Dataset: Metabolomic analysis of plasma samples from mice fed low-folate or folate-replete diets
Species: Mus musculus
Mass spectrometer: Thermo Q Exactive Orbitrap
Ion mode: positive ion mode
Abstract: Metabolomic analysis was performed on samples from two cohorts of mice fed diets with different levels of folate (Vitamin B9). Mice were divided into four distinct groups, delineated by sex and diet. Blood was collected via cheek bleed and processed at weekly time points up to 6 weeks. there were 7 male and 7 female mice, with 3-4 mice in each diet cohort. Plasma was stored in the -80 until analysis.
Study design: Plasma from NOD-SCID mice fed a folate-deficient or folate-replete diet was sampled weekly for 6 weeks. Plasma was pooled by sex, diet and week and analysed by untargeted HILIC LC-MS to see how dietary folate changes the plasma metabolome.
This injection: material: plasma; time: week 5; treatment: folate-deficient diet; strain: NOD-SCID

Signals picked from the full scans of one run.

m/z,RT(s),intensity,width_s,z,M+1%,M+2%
1042.336,1652,9.5e4,4,-,-,-
1067.579,1652,9.4e4,4,-,-,-
1062.733,1652,7.9e4,3,-,-,-
1066.915,1652,7.1e4,2,-,-,-
1089.908,1652,1.5e5,5,2,89,-
1070.485,1652,1.3e5,2,-,-,-
1043.642,1652,8.4e4,2,-,-,-
1097.401,1652,1.2e5,2,-,-,-
1065.075,1652,8.1e4,2,-,-,-
1092.533,1652,6.9e4,3,-,-,-
1088.217,1653,1.0e5,1,-,-,-
1083.698,1653,1.0e5,1,-,-,-
1091.288,1653,9.6e4,5,-,-,-
1082.118,1653,9.2e4,3,-,-,-
1071.191,1653,7.2e4,3,-,-,-
1062.344,1653,7.2e4,2,-,-,-
1060.202,1653,6.3e4,5,-,-,-
1092.038,1653,1.2e5,8,-,-,-
1094.568,1653,9.3e4,1,-,-,-
1095.030,1653,8.9e4,2,-,-,-
1074.132,1653,8.6e4,2,-,-,-
1054.688,1653,7.4e4,1,-,-,-
1065.244,1653,9.5e4,1,-,-,-
1094.166,1653,7.6e4,2,-,-,-
1070.687,1653,7.8e4,3,-,-,-
1071.210,1653,7.7e4,2,-,-,-
1064.450,1653,7.4e4,3,-,-,-
1055.972,1653,6.7e4,3,-,-,-
1068.919,1654,1.2e5,1,-,-,-
1041.948,1654,1.1e5,6,-,-,-
1087.624,1654,7.7e4,2,-,-,-
1095.283,1654,8.1e4,2,-,-,-
1041.672,1654,9.5e4,6,-,-,-
1062.364,1654,8.6e4,1,-,-,-
1063.276,1654,8.4e4,3,-,-,-
1097.404,1654,7.2e4,2,-,-,-
1037.415,1654,6.3e4,2,-,-,-
1093.794,1654,6.0e4,3,-,-,-
1057.365,1654,1.0e5,2,-,-,-
1061.912,1654,9.6e4,2,-,-,-
